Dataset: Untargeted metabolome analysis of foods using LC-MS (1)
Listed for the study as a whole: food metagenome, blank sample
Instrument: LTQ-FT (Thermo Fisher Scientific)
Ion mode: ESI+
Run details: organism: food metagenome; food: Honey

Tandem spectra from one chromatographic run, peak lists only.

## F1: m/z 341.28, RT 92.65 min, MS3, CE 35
**very strong, > 50 %** 233.2487 / 251.2154 / 323.3096
**strong, 15–50 %** 247.1711 / 173.1268 / 187.1317 / 159.0391
**medium, 4–15 %** 147.0410 / 134.6564 / 165.0435 / 124.9183 / 229.3385 / 239.1769 / 151.2677 / 149.0377 / 131.2095 / 205.1380 / 211.0284 / 297.0296 / 176.9259 / 106.9109 / 198.8230

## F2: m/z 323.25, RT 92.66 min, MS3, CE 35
**very strong, > 50 %** 305.2569
**strong, 15–50 %** 182.9814 / 169.0804 / 295.4765 / 247.3843
**medium, 4–15 %** 170.9532 / 189.3645 / 110.9957 / 161.0267 / 255.3073 / 195.0472 / 293.5043 / 131.0301 / 143.1198 / 227.2309 / 225.3942 / 245.1441 / 292.2911 / 303.4778 / 207.0179 / 269.3184 / 229.0887

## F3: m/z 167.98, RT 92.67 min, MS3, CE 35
**very strong, > 50 %** 110.1117 / 150.0324
**strong, 15–50 %** 138.2780
**medium, 4–15 %** 126.8666 / 125.8864 / 121.9310 / 129.3337

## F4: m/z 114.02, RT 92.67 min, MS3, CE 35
**very strong, > 50 %** 96.0149
**medium, 4–15 %** 72.1684

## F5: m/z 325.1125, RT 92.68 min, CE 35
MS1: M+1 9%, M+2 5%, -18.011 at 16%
**very strong, > 50 %** 288.8275 / 269.2294
**strong, 15–50 %** 268.2062 / 258.7140 / 307.2009
**medium, 4–15 %** 271.0738 / 156.9148 / 162.9254 / 144.9903 / 282.9987 / 281.0752 / 223.2784 / 279.9832

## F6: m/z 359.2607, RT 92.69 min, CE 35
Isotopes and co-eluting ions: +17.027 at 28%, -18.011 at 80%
**very strong, > 50 %** 341.2878
**strong, 15–50 %** 251.2242 / 265.2344
**medium, 4–15 %** 247.1713

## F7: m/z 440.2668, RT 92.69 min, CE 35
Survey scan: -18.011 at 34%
**very strong, > 50 %** 422.1991 / 404.6714
**strong, 15–50 %** 289.2104 / 201.0251 / 408.7356 / 384.2197 / 386.8297 / 421.5137 / 351.1574 / 422.9275 / 244.9592 / 316.2188 / 344.7421 / 199.0982 / 278.7135 / 277.2991 / 222.9248 / 300.1174 / 412.6551
**medium, 4–15 %** 287.1246 / 411.3011 / 133.1416

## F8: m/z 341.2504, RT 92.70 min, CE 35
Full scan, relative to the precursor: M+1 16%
**very strong, > 50 %** 323.2632
**medium, 4–15 %** 305.2354 / 173.1375 / 295.2376 / 247.0907

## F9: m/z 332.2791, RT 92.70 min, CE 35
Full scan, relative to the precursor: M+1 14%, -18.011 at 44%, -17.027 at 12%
**very strong, > 50 %** 279.3077 / 314.2266
**strong, 15–50 %** 315.0954
**medium, 4–15 %** 286.3088 / 291.2748 / 261.0233 / 258.0937 / 283.2425 / 125.1057 / 222.2534 / 312.7929 / 288.1007 / 146.8830 / 163.0875 / 296.9525 / 94.9845 / 221.0743

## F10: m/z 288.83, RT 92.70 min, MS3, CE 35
**very strong, > 50 %** 99.0519 / 270.8178 / 126.8423
**strong, 15–50 %** 176.8936

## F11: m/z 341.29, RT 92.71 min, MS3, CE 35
**very strong, > 50 %** 233.3377 / 323.3310 / 251.0076
**strong, 15–50 %** 107.1668 / 172.9133 / 247.2911 / 187.0013 / 136.8143
**medium, 4–15 %** 163.0314 / 149.1277 / 299.2693 / 251.7179 / 171.1836 / 286.4951 / 176.6391 / 239.1837 / 272.7907 / 132.9653

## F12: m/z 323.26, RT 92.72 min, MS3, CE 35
**very strong, > 50 %** 305.2670 / 183.0189 / 245.3898 / 247.0078
**strong, 15–50 %** 287.2062 / 169.0756 / 153.0972 / 140.9280 / 255.2650 / 151.2418 / 146.9888 / 155.1936 / 179.1318
**medium, 4–15 %** 257.3543 / 241.5019 / 295.4942 / 156.7148 / 269.4237 / 149.2133 / 134.7971 / 277.0702 / 205.1884

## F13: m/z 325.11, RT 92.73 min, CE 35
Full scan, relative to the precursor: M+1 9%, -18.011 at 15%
**very strong, > 50 %** 268.1516 / 269.2530
**strong, 15–50 %** 288.8620 / 307.2652
**medium, 4–15 %** 271.1394 / 288.2244 / 258.7632 / 247.0914

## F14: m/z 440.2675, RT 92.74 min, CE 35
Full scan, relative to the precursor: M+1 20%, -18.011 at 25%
**very strong, > 50 %** 422.1003
**strong, 15–50 %** 431.3034
**medium, 4–15 %** 315.3614 / 384.3205 / 177.0987 / 383.3701 / 353.1800 / 380.2455 / 187.9716 / 294.0830 / 156.9371 / 409.3206 / 260.9856 / 404.2669 / 283.2219 / 423.1300 / 321.1728 / 292.3162 / 346.2163 / 394.3591 / 392.4661 / 324.1927

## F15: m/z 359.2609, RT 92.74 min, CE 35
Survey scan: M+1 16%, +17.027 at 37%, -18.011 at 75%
**very strong, > 50 %** 341.2649
**strong, 15–50 %** 251.2326
**medium, 4–15 %** 265.1909 / 247.1968 / 323.1840

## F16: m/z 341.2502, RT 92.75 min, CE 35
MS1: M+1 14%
**very strong, > 50 %** 323.3123
**medium, 4–15 %** 173.0988 / 247.2972 / 313.2603 / 197.0302 / 135.0578

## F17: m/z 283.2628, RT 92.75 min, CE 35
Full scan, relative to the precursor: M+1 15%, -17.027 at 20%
**very strong, > 50 %** 265.3116
**strong, 15–50 %** 247.3073 / 100.9434
**medium, 4–15 %** 135.1731 / 225.0192 / 122.9097 / 175.0401 / 109.1211 / 148.9763 / 95.1237

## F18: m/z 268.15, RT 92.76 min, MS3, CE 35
**very strong, > 50 %** 212.0851

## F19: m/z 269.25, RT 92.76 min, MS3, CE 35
**very strong, > 50 %** 213.2182
**strong, 15–50 %** 212.2316
**medium, 4–15 %** 253.0804 / 80.4699 / 168.1214

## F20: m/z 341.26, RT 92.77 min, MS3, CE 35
**very strong, > 50 %** 233.2178
**strong, 15–50 %** 187.1844 / 251.2384 / 159.0702 / 247.2997 / 173.1040
**medium, 4–15 %** 135.0609 / 165.0056 / 215.2032 / 145.0018 / 285.2023 / 137.0388 / 147.0345 / 296.0436 / 191.3389 / 197.4704

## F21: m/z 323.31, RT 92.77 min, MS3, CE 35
**very strong, > 50 %** 168.9624 / 305.3111 / 295.1841
**strong, 15–50 %** 247.4319 / 181.6251 / 197.3556 / 243.2491 / 285.1193 / 274.3548 / 183.0600 / 141.0396 / 245.2688 / 291.2070 / 256.9636
**medium, 4–15 %** 137.0409 / 287.2143 / 213.4030 / 109.2073 / 157.0793 / 265.4429 / 94.8666 / 144.8634

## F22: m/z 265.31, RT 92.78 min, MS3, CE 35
**very strong, > 50 %** 247.2367
**strong, 15–50 %** 177.1579
**medium, 4–15 %** 105.0477 / 151.1485 / 95.1919 / 81.0471 / 123.4595 / 205.3050 / 169.2786 / 207.2695 / 154.9288

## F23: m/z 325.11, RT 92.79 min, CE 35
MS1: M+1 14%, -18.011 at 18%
**very strong, > 50 %** 268.1437 / 288.7979 / 269.1407
**strong, 15–50 %** 271.0871 / 307.2080
**medium, 4–15 %** 258.7505 / 252.8999 / 199.1651 / 267.0328 / 126.9909 / 315.6659

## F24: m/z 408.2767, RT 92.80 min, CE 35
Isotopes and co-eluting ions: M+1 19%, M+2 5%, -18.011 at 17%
**very strong, > 50 %** 390.0789
**strong, 15–50 %** 372.8153 / 391.2213 / 341.3641 / 286.9344 / 377.1392 / 358.8263
**medium, 4–15 %** 323.1885 / 355.0953 / 313.9831 / 260.9561 / 247.1793 / 248.8722 / 191.0861 / 241.2873 / 137.9579 / 179.0715 / 159.1256 / 281.1481 / 177.1923 / 204.0370 / 251.2171

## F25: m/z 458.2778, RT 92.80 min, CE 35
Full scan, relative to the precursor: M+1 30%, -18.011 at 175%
**very strong, > 50 %** 439.6895 / 440.4004
**strong, 15–50 %** 441.3629 / 427.0655 / 422.0673 / 408.2843 / 374.1648 / 207.2128 / 281.1874
**medium, 4–15 %** 405.0914 / 154.9594 / 395.4554 / 201.0102 / 186.1296 / 423.3714 / 449.8424 / 212.9779 / 208.0970 / 309.3163 / 253.0941 / 416.3110 / 417.0942

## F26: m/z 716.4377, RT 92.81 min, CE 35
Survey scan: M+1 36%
**very strong, > 50 %** 699.3620
**medium, 4–15 %** 595.1461 / 353.2184 / 549.2007 / 612.4097 / 672.1294 / 684.4616 / 479.1990 / 296.1528

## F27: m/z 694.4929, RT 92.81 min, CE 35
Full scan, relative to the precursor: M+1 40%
**very strong, > 50 %** 663.4744
**medium, 4–15 %** 607.2640 / 676.5629

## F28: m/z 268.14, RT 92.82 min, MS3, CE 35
**very strong, > 50 %** 212.1454
**medium, 4–15 %** 252.1441

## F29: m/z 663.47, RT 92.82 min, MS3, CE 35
**very strong, > 50 %** 607.3900
**strong, 15–50 %** 551.2943
**medium, 4–15 %** 495.3069

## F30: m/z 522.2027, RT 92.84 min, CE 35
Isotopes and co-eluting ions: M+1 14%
**very strong, > 50 %** 278.1057 / 486.7186 / 507.3883
**strong, 15–50 %** 371.1063 / 505.6604 / 491.3620 / 447.3878
